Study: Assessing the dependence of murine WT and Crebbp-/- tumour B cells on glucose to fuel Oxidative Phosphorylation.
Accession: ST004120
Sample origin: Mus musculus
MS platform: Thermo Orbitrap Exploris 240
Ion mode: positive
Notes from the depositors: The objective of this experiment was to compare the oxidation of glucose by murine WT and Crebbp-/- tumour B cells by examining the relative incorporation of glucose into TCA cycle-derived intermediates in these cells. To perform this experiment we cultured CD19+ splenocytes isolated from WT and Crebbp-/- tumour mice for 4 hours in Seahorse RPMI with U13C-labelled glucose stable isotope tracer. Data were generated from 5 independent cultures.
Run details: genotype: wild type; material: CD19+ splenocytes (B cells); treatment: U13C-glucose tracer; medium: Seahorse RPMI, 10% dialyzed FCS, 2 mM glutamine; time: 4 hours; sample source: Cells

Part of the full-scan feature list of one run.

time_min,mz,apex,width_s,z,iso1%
7.44,768.122,2.4e5,6,1,51
7.44,637.072,1.6e5,6,-,-
7.44,507.110,1.6e5,6,-,-
7.44,395.025,1.3e5,8,-,-
7.44,811.158,1.0e5,6,-,-
7.44,714.149,8.4e4,8,-,-
7.44,711.568,7.0e4,8,-,-
7.44,127.019,6.6e4,8,-,-
7.44,514.276,5.6e4,6,-,-
7.44,688.589,5.4e4,7,-,-
7.44,520.039,4.7e4,7,-,-
7.44,366.133,4.6e4,10,-,-
7.44,776.076,4.3e4,7,-,-
7.46,773.078,8.1e5,11,1,21
7.46,108.011,9.0e4,11,-,-
7.46,297.160,8.6e4,86,-,-
7.46,387.036,7.5e4,9,-,-
7.46,270.148,7.5e4,10,-,-
7.46,824.595,7.3e4,6,1,71
7.46,388.342,6.5e4,57,-,-
7.46,757.139,5.5e4,6,-,-
7.46,216.159,5.3e4,19,-,-
7.46,325.143,5.2e4,8,-,-
7.46,251.091,4.9e4,8,-,-
7.46,421.200,4.6e4,5,-,-
7.46,169.097,4.5e4,6,-,-
7.46,210.043,4.5e4,10,-,-
7.46,506.205,4.4e4,28,-,-
7.46,593.183,4.4e4,7,-,-
7.46,167.107,4.3e4,112,-,-
7.46,283.165,4.1e4,5,-,-
7.46,266.139,4.0e4,39,-,-
7.46,492.238,3.9e4,18,-,-
7.47,648.063,3.7e5,10,1,27
7.47,632.125,1.1e5,8,-,-
7.47,837.169,9.6e4,11,-,-
7.47,133.063,6.5e4,8,-,-
7.47,227.200,5.8e4,141,-,-
7.47,197.154,5.1e4,54,-,-
7.49,462.125,2.7e5,17,-,-
7.49,585.556,1.4e5,9,1,52
7.49,362.084,1.2e5,9,-,-
7.49,589.135,1.0e5,14,-,-
7.49,315.301,1.0e5,144,-,-
7.49,400.029,9.0e4,14,-,-
7.49,481.098,6.4e4,6,-,-
7.49,284.107,5.5e4,8,-,-
7.49,172.110,5.5e4,67,-,-
7.49,563.076,5.3e4,12,-,-
7.49,587.249,4.8e4,27,-,-
7.49,89.071,4.8e4,30,-,-
7.49,424.363,4.5e4,44,-,-
7.49,225.148,4.4e4,89,-,-
7.49,264.159,4.1e4,19,-,-
7.50,156.077,8.2e5,6,-,-
7.50,214.099,7.6e5,68,1,11
7.50,398.033,6.9e5,16,-,-
7.50,523.048,6.9e5,13,1,10
7.50,212.089,6.3e5,36,-,-
7.50,261.120,5.2e5,10,-,-
7.50,222.112,2.9e5,574,-,-
7.50,184.073,2.3e5,20,-,-
7.50,213.092,2.2e5,84,-,-
7.50,469.198,1.5e5,8,-,-
7.50,336.087,1.3e5,8,-,-
7.50,198.124,1.2e5,27,-,-
7.50,691.099,1.1e5,11,1,50
7.50,753.607,8.5e4,11,1,64
7.50,566.084,8.4e4,6,-,-
7.50,795.060,7.8e4,7,-,-
7.50,329.280,7.0e4,25,-,-
7.50,430.073,6.9e4,12,-,-
7.50,208.133,6.7e4,32,-,-
7.50,796.643,5.6e4,10,-,-
7.50,259.107,5.6e4,4,-,-
7.50,734.638,5.4e4,4,-,-
7.50,361.088,5.3e4,11,-,-
7.50,414.007,4.5e4,6,-,-
7.50,266.233,4.1e4,23,-,-
7.50,308.197,4.1e4,7,-,-
7.50,139.050,4.0e4,16,-,-
7.52,93.065,8.6e5,7,-,-
7.52,734.136,2.3e5,8,-,-
7.52,413.998,1.5e5,15,-,-
7.52,628.592,1.3e5,12,-,-
7.52,438.061,1.1e5,13,-,-
7.52,475.067,5.8e4,6,-,-
7.52,545.030,5.2e4,7,-,-
7.52,286.238,4.1e4,18,-,-
7.53,148.004,5.4e5,20,-,-
7.53,609.121,2.4e5,7,1,21
7.53,132.073,1.5e5,5,-,-
7.53,420.015,1.3e5,7,-,-
7.53,295.001,1.1e5,8,-,-
7.53,861.148,8.7e4,7,-,-
7.53,146.980,8.4e4,24,-,-
7.53,546.614,7.9e4,6,-,-
7.53,245.107,7.5e4,10,-,-
7.53,671.628,7.0e4,5,-,-
7.53,313.047,6.2e4,10,-,-
